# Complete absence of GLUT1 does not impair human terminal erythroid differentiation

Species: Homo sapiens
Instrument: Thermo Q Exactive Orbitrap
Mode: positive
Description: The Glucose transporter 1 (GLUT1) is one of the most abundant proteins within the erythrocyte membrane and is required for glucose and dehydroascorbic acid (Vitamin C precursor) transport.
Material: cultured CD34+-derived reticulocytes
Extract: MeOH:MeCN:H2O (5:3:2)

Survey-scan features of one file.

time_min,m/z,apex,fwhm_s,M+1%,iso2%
1.90,241.1795,2.3e4,10,-,-
1.90,132.0353,1.6e4,3,-,-
1.91,387.2737,1.8e5,2,20,-
1.91,405.2843,1.4e5,2,-,-
1.91,369.2632,5.6e4,2,-,-
1.91,141.0909,4.7e4,6,-,-
1.91,367.1725,2.8e4,2,-,-
1.91,158.9641,1.6e4,7,-,-
1.91,151.1118,1.7e5,3,-,-
1.91,422.3107,6.6e4,2,-,-
1.91,443.2400,3.7e4,2,-,-
1.92,272.2581,1.1e5,4,-,-
1.93,80.9486,8.4e4,11,-,-
1.93,82.9456,3.0e4,11,-,-
1.93,389.1113,2.5e4,2,-,-
1.93,241.1433,1.6e4,2,-,-
1.93,546.3525,1.5e4,5,-,-
1.94,244.2634,1.2e5,3,13,-
1.94,187.1341,1.0e5,11,-,-
1.94,228.2321,8.4e4,2,-,-
1.94,227.2004,8.1e4,3,-,-
1.94,163.9905,8.0e4,13,-,-
1.94,90.9773,7.6e4,11,-,-
1.94,344.2065,6.6e4,3,-,-
1.94,258.2062,6.1e4,2,-,-
1.94,187.1303,4.9e4,7,-,-
1.94,188.1276,4.5e4,13,-,-
1.94,102.0374,3.9e4,10,-,-
1.94,375.1552,3.7e4,2,-,-
1.94,330.2274,3.0e4,7,-,-
1.94,136.0757,2.7e4,6,-,-
1.94,267.1937,2.6e4,4,-,-
1.94,407.7561,2.5e4,9,-,-
1.94,140.0889,2.4e4,6,-,-
1.94,226.9513,2.3e4,5,-,-
1.94,622.4074,2.2e4,2,-,-
1.94,122.9642,2.2e4,12,-,-
1.94,702.2127,2.1e4,9,-,-
1.94,216.9225,1.7e4,5,-,-
1.94,344.0586,1.2e4,2,-,-
1.94,365.2773,1.5e5,2,-,-
1.94,236.1620,1.4e5,2,-,-
1.94,298.2738,1.4e5,2,-,-
1.94,271.2741,1.2e5,2,-,-
1.94,197.1535,9.1e4,6,-,-
1.94,280.2633,6.5e4,2,-,-
1.94,179.1430,6.3e4,3,-,-
1.94,240.2320,5.8e4,3,-,-
1.94,191.1039,5.4e4,2,-,-
1.94,133.1013,5.0e4,4,-,-
1.94,161.1324,4.4e4,2,-,-
1.94,357.0489,2.9e4,3,-,-
1.94,349.1997,2.8e4,1,-,-
1.94,215.1640,2.7e4,3,-,-
1.94,237.1466,2.4e4,3,-,-
1.94,443.3928,1.8e4,5,-,-
1.94,813.5474,1.7e4,14,-,-
1.94,434.0500,1.6e4,5,90,-
1.94,255.1951,1.4e4,2,-,-
1.95,352.2245,2.4e5,2,-,-
1.95,259.1691,1.5e5,2,-,-
1.95,171.1379,9.5e4,4,-,-
1.95,153.1274,7.4e4,2,-,-
1.95,395.2424,6.7e4,2,-,-
1.95,435.2350,6.1e4,2,-,-
1.95,345.1442,4.1e4,2,-,-
1.95,349.1618,3.3e4,2,-,-
1.95,141.1272,3.1e4,7,-,-
1.95,144.1383,3.0e4,3,-,-
1.95,283.1175,2.4e4,4,-,-
1.95,788.5427,2.1e4,8,-,-
1.95,506.3605,1.9e4,3,-,-
1.95,93.0705,1.8e4,5,-,-
1.95,237.1122,1.4e4,3,-,-
1.95,413.2658,1.2e4,6,-,-
1.96,254.2476,9.4e4,2,-,-
1.96,195.1379,6.1e4,15,-,-
1.96,277.2159,4.4e4,3,-,-
1.96,376.3053,3.8e4,1,-,-
1.96,375.2113,3.3e4,2,-,-
1.96,637.4674,3.0e4,5,-,-
1.96,155.1430,2.1e4,9,-,-
1.96,235.1304,2.0e4,3,-,-
1.96,692.4855,1.3e4,2,-,-
1.96,177.1273,1.3e4,4,-,-
1.97,281.0509,2.3e5,2,-,-
1.97,299.0614,1.8e5,2,-,-
1.97,322.0772,1.4e5,2,-,-
1.97,451.2298,1.4e5,2,-,-
1.97,429.2481,1.3e5,2,-,-
1.97,405.2843,1.1e5,2,-,-
1.97,299.1099,7.1e4,2,-,-
1.97,339.0539,6.2e4,2,-,-
1.97,282.0498,3.8e4,2,-,-
1.97,219.1015,3.7e4,2,-,-
1.97,185.1174,3.4e4,2,-,-
1.97,283.0477,2.8e4,2,-,-
1.97,225.1847,2.2e4,9,-,-
1.97,411.2367,1.9e4,3,-,-
1.98,100.0637,5.7e4,2,-,-
1.98,270.3153,4.0e4,1,-,-
1.98,181.1586,2.0e4,2,-,-
1.98,510.3551,1.4e5,7,31,-
1.98,313.3210,9.7e4,2,-,-
1.98,233.1147,4.8e4,2,-,-
1.98,354.3182,3.8e4,14,-,-
1.98,163.0753,3.2e4,2,-,-
1.98,151.1481,3.0e4,2,-,-
1.98,532.3372,2.7e4,6,-,-
1.98,103.0759,2.1e4,2,-,-
1.98,367.3357,1.7e4,7,-,-
1.98,342.3729,1.4e4,3,-,-
1.98,339.3365,1.1e4,4,-,-
1.99,267.2794,1.2e5,2,-,-
1.99,272.2581,1.1e5,2,-,-
1.99,284.2947,6.9e4,2,-,-
1.99,269.1283,6.9e4,2,-,-
1.99,262.2527,5.4e4,3,-,-
1.99,212.2374,5.3e4,2,-,-
1.99,261.1097,5.3e4,2,-,-
1.99,269.2107,1.8e4,18,-,-
1.99,637.9695,1.8e4,5,-,-
1.99,241.2161,1.1e4,4,-,-
2.00,211.1692,2.0e5,2,13,-
2.00,69.0708,1.8e5,2,-,-
2.00,175.1481,1.3e5,2,-,-
2.00,191.1277,1.2e5,2,-,-
2.00,684.1636,7.6e4,3,39,-
2.00,426.3211,6.0e4,2,-,-
2.00,366.2637,5.8e4,2,-,-
2.00,194.0812,5.4e4,2,-,-
2.00,266.1517,5.2e4,2,-,-
2.00,273.2535,5.0e4,2,-,-
2.00,373.2734,4.4e4,2,-,-
2.00,332.2062,4.3e4,3,-,-
2.00,297.1696,3.8e4,2,-,-
2.00,73.0293,3.7e4,3,-,-
2.00,82.0659,3.6e4,2,-,-
2.00,268.2632,2.7e4,3,-,-
2.00,706.1454,2.4e4,2,-,-
2.00,422.2037,2.0e4,2,-,-
2.00,239.1277,1.3e4,2,-,-
2.00,764.5214,1.7e5,15,-,-
2.00,398.3263,1.6e5,2,26,-
2.00,400.2221,1.1e5,2,18,-
2.00,91.0554,7.6e4,2,-,-
2.00,614.1806,6.1e4,4,50,-
2.00,272.2945,5.7e4,3,-,-
2.00,731.6052,5.5e4,11,-,-
2.00,674.1346,1.9e4,4,-,-
2.00,757.6211,1.8e4,10,-,-
2.00,193.1224,1.6e4,6,-,-
2.00,608.4276,1.5e4,2,-,-
2.00,773.5866,1.4e4,6,-,-
2.01,264.0898,2.4e5,2,-,-
2.01,327.3365,2.3e5,2,20,-
2.01,225.0427,1.7e5,2,-,-
2.01,784.5836,1.7e5,13,49,-
2.01,811.6662,1.6e5,11,-,-
2.01,263.0559,1.5e5,2,-,-
2.01,386.3259,1.4e5,2,-,-
2.01,321.2873,1.3e5,2,-,-
2.01,115.1120,1.2e5,2,-,-
2.01,812.6089,9.7e4,13,-,-
2.01,279.2792,6.9e4,2,-,-
2.01,448.3415,6.7e4,2,-,-
2.01,735.5719,6.5e4,13,-,-
2.01,387.1794,5.2e4,2,-,-
2.01,366.2399,5.2e4,2,-,-
2.01,615.4542,4.7e4,4,-,-
2.01,175.1116,4.0e4,2,-,-
2.01,249.1845,3.8e4,1,-,-
2.01,744.5887,3.7e4,9,-,-
2.01,746.5680,3.3e4,12,-,-
2.01,774.5979,3.0e4,8,-,-
2.01,669.1789,2.8e4,5,-,-
2.01,704.5780,2.6e4,11,-,-
2.01,409.1614,2.5e4,2,-,-
2.01,740.5212,2.3e4,13,-,-
2.01,809.6507,2.3e4,8,-,-
2.01,474.2693,2.2e4,2,-,-
2.01,814.6852,1.9e4,8,-,-
2.02,279.0929,1.6e5,2,-,-
2.02,253.1794,4.8e4,2,-,-
2.02,327.1797,4.1e4,2,-,-
2.02,195.1015,3.5e4,2,-,-
2.02,315.1801,3.3e4,2,-,-
2.02,161.0960,2.2e5,2,-,-
2.02,328.2112,2.1e5,2,-,-
2.02,262.1434,2.0e5,2,-,-
2.02,339.1538,1.4e5,2,-,-
2.02,203.1064,1.3e5,2,-,-
2.02,109.0651,9.9e4,2,-,-
2.02,298.3464,7.5e4,2,-,-
2.02,355.3024,7.4e4,2,-,-
2.02,270.2787,6.5e4,2,-,-
2.02,337.1618,6.3e4,3,-,-
2.02,177.1636,4.6e4,2,-,-
2.02,271.1899,4.3e4,2,-,-
2.02,165.0545,4.0e4,2,-,-
